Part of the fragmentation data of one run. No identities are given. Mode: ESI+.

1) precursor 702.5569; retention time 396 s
strong (>30%): 133.0856 365.1329 685.5094 686.5123
medium (5-30%): 117.0905 177.1163 183.2153 221.1394 222.1413 265.1654 267.1822 271.2595 315.2874 316.2947 333.1652 353.2128 503.3025 504.3062 516.8243 687.5143 688.5172 700.9421

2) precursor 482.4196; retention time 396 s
strong (>30%): 133.0864 177.1124 283.1749 465.3785 466.3777
medium (5-30%): 155.0978 183.2123 199.1253 221.1355 232.1278 265.1679 271.2632 284.1824 384.2341 450.2814 463.3586 467.3857
weak (<5%): 127.1477 134.0874 227.2357 309.1880 315.2856

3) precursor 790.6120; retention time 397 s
strong (>30%): 133.0865 773.5651 774.5668
medium (5-30%): 161.1219 175.1043 177.1089 221.1357 225.1098 227.2297 243.1499 271.2637 279.2424 309.1806 353.2051 570.6002 591.3489 772.4678 775.5718 776.5452 776.5799 786.7125 787.4711

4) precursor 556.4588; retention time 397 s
strong (>30%): 539.4157
medium (5-30%): 133.0862 177.1126 213.2208 221.1369 257.2466 309.1911 371.2273 540.4184 541.4218
weak (<5%): 117.0916 163.0791 169.1953 265.1645 283.1731 301.2738 327.2043 353.2169 372.2345 451.3638 553.4277 554.4265

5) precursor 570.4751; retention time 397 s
strong (>30%): 553.4313 554.4343
medium (5-30%): 133.0858 177.1122 221.1396 265.1647 271.2626 315.2889 371.2267 372.2305 555.4439
weak (<5%): 113.1322 127.1497 227.2358 266.1671 283.1736 316.2909 327.1959 353.2131 465.3765 509.4076

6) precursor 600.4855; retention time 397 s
strong (>30%): 133.0861 583.4426 584.4434 597.4590
medium (5-30%): 177.1119 213.2204 221.1365 257.2468 265.1648 283.1755 301.2739 309.1942 310.1880 315.2845 327.2049 365.1347 377.3218 415.2537 416.2491 517.3678 554.4393 598.4582

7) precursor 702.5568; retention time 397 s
strong (>30%): 605.4218 685.5087
medium (5-30%): 133.0846 149.0576 163.0783 164.0746 177.1108 183.2094 221.1372 265.1645 309.1932 315.2901 343.1584 365.1383 494.3080 503.3034 587.4114 602.4809 606.4251 607.4312 686.5117 687.5118

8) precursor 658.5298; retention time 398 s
strong (>30%): 133.0858 561.3972 641.4835 642.4847
medium (5-30%): 177.1102 183.2095 219.1341 221.1396 233.0696 263.1432 265.1621 271.2648 309.1904 315.2881 353.2129 415.2505 441.2725 459.2799 543.3828 562.3988 563.4025 643.4863

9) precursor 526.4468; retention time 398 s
strong (>30%): 327.2029 509.4053
medium (5-30%): 133.0869 177.1115 221.1382 271.2634 315.2880 510.4096 511.4105
weak (<5%): 183.2108 239.1510 265.1644 283.1733 309.1911 328.2037 421.3508 512.4153

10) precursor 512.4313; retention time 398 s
strong (>30%): 495.3892
medium (5-30%): 133.0860 177.1125 213.2210 221.1384 257.2468 265.1653 301.2733 327.2012 496.3924
weak (<5%): 169.1958 183.2098 239.1482 258.2529 283.1755 315.2893 328.2037 407.3378 414.7599 497.3922 505.8610 506.3586

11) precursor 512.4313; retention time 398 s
strong (>30%): 495.3899
medium (5-30%): 133.0859 177.1120 221.1382 257.2460 265.1638 301.2729 327.2010 328.2042 496.3920
weak (<5%): 169.1952 213.2210 239.1488 258.2518 283.1761 406.2463 407.3348 451.3579 497.3958 505.8578 506.3681 510.4082

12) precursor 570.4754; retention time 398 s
strong (>30%): 371.2278 553.4308 554.4355
medium (5-30%): 133.0856 177.1115 221.1382 265.1623 315.2853 372.2290 555.4404
weak (<5%): 117.0911 134.0894 175.0977 183.2084 227.2363 271.2640 316.2931 327.2086 359.3134 428.7664 465.3743 509.4128

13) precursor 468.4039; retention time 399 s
strong (>30%): 133.0858 451.3621
medium (5-30%): 177.1119 199.1222 213.2211 221.1398 243.1513 257.2478 283.1750 284.1794 301.2728 362.2229 452.3657
weak (<5%): 89.0590 117.0905 169.1953 239.1480 265.1643 362.7242 370.7345 407.3362 465.3747

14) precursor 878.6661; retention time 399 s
strong (>30%): 117.0890 133.0868 183.2097 861.6118 862.6160
medium (5-30%): 121.1088 127.1468 134.0927 175.0714 177.1074 178.1124 213.1179 221.1401 271.2644 294.0797 301.1901 309.1878 313.2824 341.2703 579.4441 795.5469 837.9789

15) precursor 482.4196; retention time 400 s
strong (>30%): 283.1746 465.3790
medium (5-30%): 133.0854 177.1114 315.2895 466.3817
weak (<5%): 113.1326 117.0899 221.1380 227.2331 265.1651 271.2620 284.1780 377.3267 421.3442 467.3802

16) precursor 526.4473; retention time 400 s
strong (>30%): 327.2002 509.4047
medium (5-30%): 133.0863 177.1122 221.1385 271.2643 315.2876 328.2037 510.4085 511.4131
weak (<5%): 141.1595 183.2115 223.1478 227.2387 231.1902 239.1477 265.1646 283.1796 309.1906 316.2931 421.3496 465.3784

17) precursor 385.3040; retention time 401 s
strong (>30%): 108.0718 133.0849 135.0915 148.0568 150.1106 154.1099 155.0959 159.0783 163.0245 175.1478 177.1112 184.2165 195.1244 291.1719 297.1530 314.0785 355.1643 371.2292
medium (5-30%): 100.9915 126.9833 160.0553 221.1379

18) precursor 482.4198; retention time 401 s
strong (>30%): 283.1752 465.3798 466.3831
medium (5-30%): 133.0854 177.1124 221.1378 271.2640 284.1782
weak (<5%): 183.2111 195.1225 199.1266 239.1488 265.1602 315.2890 384.2329 467.3807 468.3849

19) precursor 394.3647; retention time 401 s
strong (>30%): 195.1231 377.3263
medium (5-30%): 113.1318 133.0860 151.0947 155.1002 177.1122 196.1275 378.3271
weak (<5%): 107.0696 111.1168 137.1351 139.0509 145.1033 149.0248 173.1318 183.2141 198.1326 199.1301 227.2319 340.3493 379.3333

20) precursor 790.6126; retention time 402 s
strong (>30%): 773.5605 774.5656
medium (5-30%): 133.0867 177.0911 177.1129 183.2104 201.1115 221.1367 273.1713 353.2145 359.3077 377.1940 401.2150 520.2474 553.4287 577.2981 591.3580 592.3601 601.3188 693.4745 775.5651 777.4033

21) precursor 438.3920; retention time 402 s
strong (>30%): 239.1495 421.3525
medium (5-30%): 133.0857 177.1122 240.1527 271.2605 422.3549
weak (<5%): 113.1323 127.1466 134.0893 183.2116 195.1225 196.1227 221.1383 377.3307 423.3575

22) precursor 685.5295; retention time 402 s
strong (>30%): 133.0854 177.1111 221.1390 271.2643 309.1877 315.2903 503.3086
medium (5-30%): 117.0902 127.1482 131.0709 161.1172 183.2108 184.2138 219.1258 265.1656 272.2628 353.2197 397.2458 403.3459 459.2823 504.3102 641.4851

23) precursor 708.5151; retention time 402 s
strong (>30%): 365.1364 366.1422 687.5248 704.5455 705.5397
medium (5-30%): 239.1702 422.1722 688.5319 705.4653 706.4400 706.5541

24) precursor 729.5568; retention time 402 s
strong (>30%): 133.0866 177.1113 183.2111 221.1396 265.1649 309.1898 315.2903 547.3333
medium (5-30%): 127.1487 132.9647 161.1176 222.1412 227.2399 327.1918 353.2148 442.2888 465.3761 503.3027 548.3328 641.4841 663.4706 685.5055

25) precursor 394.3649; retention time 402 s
strong (>30%): 195.1232 377.3265
medium (5-30%): 107.0701 133.0860 177.1111 196.1264 378.3279
weak (<5%): 95.0859 113.1325 119.0869 126.0440 143.0818 151.0970 178.1169 183.2122 199.1245 221.1333 280.1670 325.1942 379.3274 385.2495 387.2110

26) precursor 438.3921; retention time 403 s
strong (>30%): 239.1492 421.3511
medium (5-30%): 133.0862 177.1113 240.1519 422.3555
weak (<5%): 127.1516 134.0876 151.0958 178.1164 183.2089 221.1375 241.1492 271.2596 315.2897 377.3274 423.3606

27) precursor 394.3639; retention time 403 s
strong (>30%): 195.1232 377.3265
medium (5-30%): 133.0863 151.0953 177.1118 196.1269 378.3292
weak (<5%): 91.0671 127.1482 145.0936 178.1178 179.1781 183.2093 197.1297 252.0471 288.1230 320.7198 360.9541 375.2949 376.7542 379.3323

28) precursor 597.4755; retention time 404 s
strong (>30%): 133.0858 177.1112 221.1387 315.2881 415.2533
medium (5-30%): 131.0738 134.0904 178.1140 183.2126 205.1413 265.1634 271.2604 272.2628 283.1746 309.1907 310.1953 371.2270 397.2422 416.2589 417.2570 465.3760 553.4265

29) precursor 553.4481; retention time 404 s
strong (>30%): 133.0856 177.1116 371.2263
medium (5-30%): 134.0850 135.1014 178.1157 183.2107 195.1194 221.1388 222.1401 239.1498 265.1650 271.2630 283.1725 309.1862 315.2892 327.2017 372.2312 403.3415 509.4054
weak (<5%): 156.1006 316.2897

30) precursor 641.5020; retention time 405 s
strong (>30%): 133.0858 177.1107 221.1388 265.1656 315.2895 325.1991 337.1017 459.2783
medium (5-30%): 141.1607 183.2107 223.1510 227.2352 239.1485 266.1682 271.2646 309.1919 310.1881 338.1064 371.2301 460.2868 553.4486 575.4067

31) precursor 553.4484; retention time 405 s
strong (>30%): 133.0865 177.1116 221.1378 371.2277
medium (5-30%): 111.1174 113.1330 117.0897 134.0910 178.1120 183.2101 184.2175 239.1579 265.1636 271.2641 309.1947 315.2882 316.2946 327.1986 372.2306 509.4071
weak (<5%): 283.1742 466.3826

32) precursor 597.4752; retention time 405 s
strong (>30%): 133.0856 177.1124 183.2107 221.1408 265.1630 271.2611 315.2931 415.2517
medium (5-30%): 184.2149 227.1997 227.2365 272.2643 283.1736 299.2571 309.1948 316.2989 327.2031 337.1861 371.2247 416.2534 509.4010 553.4296

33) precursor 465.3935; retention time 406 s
strong (>30%): 133.0855 283.1751
medium (5-30%): 117.0898 177.1124 178.1121 183.2097 184.2125 195.1230 210.1156 227.2365 239.1489 271.2623 284.1770 285.1797 315.2879
weak (<5%): 127.1520 179.1156 221.1389 265.1633 324.2401 332.2221 421.3412

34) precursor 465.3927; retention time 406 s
strong (>30%): 133.0859 177.1118 283.1756
medium (5-30%): 183.2099 195.1207 221.1380 239.1478 271.2626 284.1789 315.2899
weak (<5%): 113.1341 117.0887 127.1461 131.0717 134.0910 178.1157 227.2358 265.1638 285.1867 308.1446 377.3301 422.3539

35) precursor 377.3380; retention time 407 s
strong (>30%): 133.0854 195.1233
medium (5-30%): 107.0736 127.1500 151.0985 177.1114 196.1285
weak (<5%): 91.0575 108.0737 113.1310 134.0891 141.1635 191.1812 195.0520 203.1821 214.0622 215.0553 221.2277 233.1510 255.2166 356.7357 375.3061

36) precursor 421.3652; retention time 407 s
strong (>30%): 133.0860 239.1487
medium (5-30%): 151.0959 177.1123 183.2119 195.1241 240.1505 271.2606 315.2935
weak (<5%): 89.0594 127.1489 134.0892 144.0728 146.0940 155.0996 178.1159 178.9974 188.1037 199.1216 207.0032 220.0199 241.1509

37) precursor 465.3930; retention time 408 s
strong (>30%): 133.0862 283.1751
medium (5-30%): 89.0575 177.1125 178.1174 183.2102 195.1223 221.1385 227.2352 239.1473 271.2604 284.1793 315.2893 399.3289 417.3291 421.3516 427.3257 428.3178
weak (<5%): 127.1458 134.0909 435.3473 446.3618

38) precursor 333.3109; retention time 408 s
strong (>30%): 105.0334 133.0859 149.0580 151.0979
medium (5-30%): 107.0715 119.0824 120.9928 127.1456 133.1113 147.1122 150.0630 152.0981 165.1304 166.0925 177.8603 187.1503 274.1754 274.2445 298.2744 327.0348 330.7740 331.2297

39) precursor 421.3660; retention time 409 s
strong (>30%): 133.0858 239.1496
medium (5-30%): 127.1499 134.0936 151.0959 177.1118 183.2100 221.1381 240.1528 241.1544 315.2885
weak (<5%): 113.1293 129.0143 147.0977 185.0781 195.1214 241.1788 251.2079 316.2995 383.3352 411.2943 419.1947

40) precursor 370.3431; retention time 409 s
strong (>30%): 106.0850 354.3695
medium (5-30%): 120.0695 148.0493 169.0859 171.0356 180.0946 224.0816 245.2251 252.1671 257.1194 261.1039 309.1707 309.2823 324.3545 336.3683 339.1651 343.2711 350.7003 351.7138 352.3245 368.4256

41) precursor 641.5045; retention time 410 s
strong (>30%): 133.0859 177.1114 178.1145 183.2120 221.1359 265.1642 266.1725 271.2625 309.1936 315.2929 459.2797 460.2842 466.3936
medium (5-30%): 134.0895 184.2147 316.2964 325.1978 353.2128 371.2327 415.2523 484.3896 553.4146

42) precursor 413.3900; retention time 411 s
strong (>30%): 395.3657 396.3697
medium (5-30%): 105.0695 107.0838 117.0672 121.1005 133.1012 143.0880 151.0961 159.1168 173.1294 177.1267 201.1611 213.1626 219.2088 227.1851 241.1986 255.2125 287.2670 297.2535 393.3437 411.3586

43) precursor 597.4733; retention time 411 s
strong (>30%): 133.0852 177.1121 183.2105 221.1375 271.2621 415.2528 416.2577
medium (5-30%): 117.0907 127.1459 178.1181 223.1514 227.2366 265.1602 272.2665 309.1862 311.2543 315.2875 316.2930 327.2023 353.2124 397.2494 553.4285

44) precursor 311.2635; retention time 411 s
strong (>30%): 135.0423 136.0451 145.1007 148.1195 155.0589 155.1406 175.1464 201.1860 215.1630 225.0320 233.1265 239.1329 240.1055 255.1783 257.1257 277.1960 277.2513 287.1785 297.7081 300.1522 309.1313 309.2028

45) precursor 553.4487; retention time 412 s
strong (>30%): 133.0862 177.1124 371.2271
medium (5-30%): 117.0920 127.1454 131.0654 161.1145 181.0843 183.2095 221.1382 222.1465 227.2394 239.1478 265.1637 271.2615 283.1775 309.1903 315.2898 327.2004 372.2270 497.3713 551.3417

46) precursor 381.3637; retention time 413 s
strong (>30%): 105.0706 125.1303 133.1013 134.1064 145.1002 147.1155 159.1154
medium (5-30%): 119.0861 129.0693 134.0896 157.1032 161.1340 173.1329 195.1214 196.1271 197.1262 199.1456 241.1950 255.2106 275.2743 301.2893 315.3078

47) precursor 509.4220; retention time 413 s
strong (>30%): 133.0863 177.1132 183.2093 327.2019
medium (5-30%): 111.1159 135.1012 161.1165 176.8753 195.1198 221.1407 227.2377 239.1451 265.1565 271.2624 315.2924 316.2877 328.2024 421.3541 422.3597 459.4019 465.3792 507.4248

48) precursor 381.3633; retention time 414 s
strong (>30%): 109.1006 111.1184 117.0695 119.0842 123.1168 129.0662 131.0843 133.0968 139.1445 143.0863 145.1026 157.0999 159.1163 160.1214 173.1287 187.1456 193.1897 195.1254 197.1290 201.1634 255.2122 366.3755

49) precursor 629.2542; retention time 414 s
strong (>30%): 105.0315 108.0902 119.0715 151.1131 163.0747 179.0049 209.1310 211.1167 255.1274 261.1103 276.7260 311.2513 325.1882 384.2114 388.2399 395.1743 404.0963 427.3591 441.3394 509.3433 529.3467 612.4399

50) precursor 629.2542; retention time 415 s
strong (>30%): 105.0697 135.0774 141.1153 164.0781 165.0792 184.1028 219.1446 253.1780 254.1407 261.1117 275.2330 337.1061 338.1075 393.3060 399.3620 413.2319 417.2144 427.3575 446.3662 463.3947 611.4699 627.4777

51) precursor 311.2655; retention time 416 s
strong (>30%): 101.0264 105.0709 119.0889 149.0962 161.0955 171.0901 178.1308 179.1858 200.2451 216.1001 217.1243 219.2152 247.2373 248.1541 259.1573 260.1665 274.1456 275.2792 289.6906 308.9021

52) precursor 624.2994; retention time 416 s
strong (>30%): 163.0753
medium (5-30%): 105.0331 164.0771 221.1140 255.2285 307.8547 311.2510 337.1039 338.1089 355.2836 370.1360 399.3603 410.3463 427.3546 428.3523 435.3256 445.3645 446.3648 463.3808 620.4394 621.4430
weak (<5%): 300.1968

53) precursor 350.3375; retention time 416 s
strong (>30%): 151.0967
medium (5-30%): 133.0863 152.0999 333.2997 334.3029
weak (<5%): 107.0716 153.1012 328.6944 335.2948 348.2517

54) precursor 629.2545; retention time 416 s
strong (>30%): 97.1005 105.0352 146.1059 164.0770 187.1449 261.1103 284.2648 311.2592 337.0985 338.1065 338.1479 373.1022 410.1236 427.3462 428.3636 441.2852 445.3609 446.3640 464.4013 507.1920 625.9067 627.4453

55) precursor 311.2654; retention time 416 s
strong (>30%): 95.0872 105.0342 109.1034 119.0846 134.1041 135.0428 135.1156 137.1302 149.0651 149.1351 151.1450 159.9746 178.1362 182.0289 185.1322 209.1224 215.0581 239.1452 265.7604 275.1969 291.0527 297.1800

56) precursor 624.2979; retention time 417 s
strong (>30%): 105.0332 163.0764
medium (5-30%): 164.0780 221.1172 222.1178 255.2290 311.2561 337.1037 369.1358 427.1752 427.3535 428.3558 445.3678 620.4435 621.4445
weak (<5%): 95.0814 106.0348 213.1641 370.1320 409.3571 428.1772 446.3712

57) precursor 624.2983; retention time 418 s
strong (>30%): 105.0335 163.0755
medium (5-30%): 164.0786 221.1169 337.1030 369.1315 427.1716 620.4468 621.4420
weak (<5%): 106.0362 191.1783 207.0603 222.1182 255.2387 311.2568 325.1962 370.1365 413.3787 419.3372 468.2784 607.2562 618.3838

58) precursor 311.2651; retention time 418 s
strong (>30%): 108.0882 109.1013 121.1014 123.1146 125.0970 177.1689 203.1803 209.1483 229.2233 239.1822 263.1608 266.1941 276.2732 277.1993 277.2536 285.1672 291.1274 292.2785 293.2484 294.2841 295.2911 309.1306

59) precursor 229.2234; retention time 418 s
strong (>30%): 103.0743 105.0342 111.1142 117.0911 125.0957 131.1047 135.1164 145.1194 187.1694 191.1782 209.1885
medium (5-30%): 101.0557 121.1018 123.1159 126.0907 140.9869 145.9545 149.1321 159.1372 163.1486 173.1541 207.0774

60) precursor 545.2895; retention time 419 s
strong (>30%): 95.0853 104.9955 109.1004 141.1112 142.9378 148.0827 151.1180 171.0746 221.0738 227.1288 229.1426 232.1258 273.1775 303.1460 329.2101 339.2346 374.2033 441.3140 442.3185 485.3321 498.1828 542.4963

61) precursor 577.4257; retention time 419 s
strong (>30%): 397.3466 398.3489 575.4120
medium (5-30%): 143.0887 157.1019 213.1728 267.1597 285.1708 303.1841 326.2011 415.3512 495.3728 496.3757 513.3793 575.3371
weak (<5%): 97.1044 135.1144 199.1522 304.1914 365.1389 480.2240 575.4970

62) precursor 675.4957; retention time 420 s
strong (>30%): 337.1042 365.1360
medium (5-30%): 102.0683 105.0346 105.0730 144.0799 163.0762 178.0832 188.1069 308.2632 311.2936 325.1965 343.1385 366.1413 412.3596 466.3401 639.4048 640.4516 672.4820 672.5232 673.4286 673.5272

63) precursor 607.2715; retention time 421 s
strong (>30%): 105.0329 163.0754
medium (5-30%): 159.1182 164.0774 187.1134 203.1565 221.1169 247.0937 281.1458 327.7723 382.1450 419.3332 427.1726 427.3455 429.2829 445.3626 446.3654 447.3652 601.4050
weak (<5%): 157.0858 227.1726 357.1300

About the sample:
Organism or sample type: Homo sapiens
Instrument: maXis
Study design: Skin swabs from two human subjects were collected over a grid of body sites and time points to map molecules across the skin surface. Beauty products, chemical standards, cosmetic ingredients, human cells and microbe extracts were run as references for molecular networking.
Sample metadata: material: skin swab
Study: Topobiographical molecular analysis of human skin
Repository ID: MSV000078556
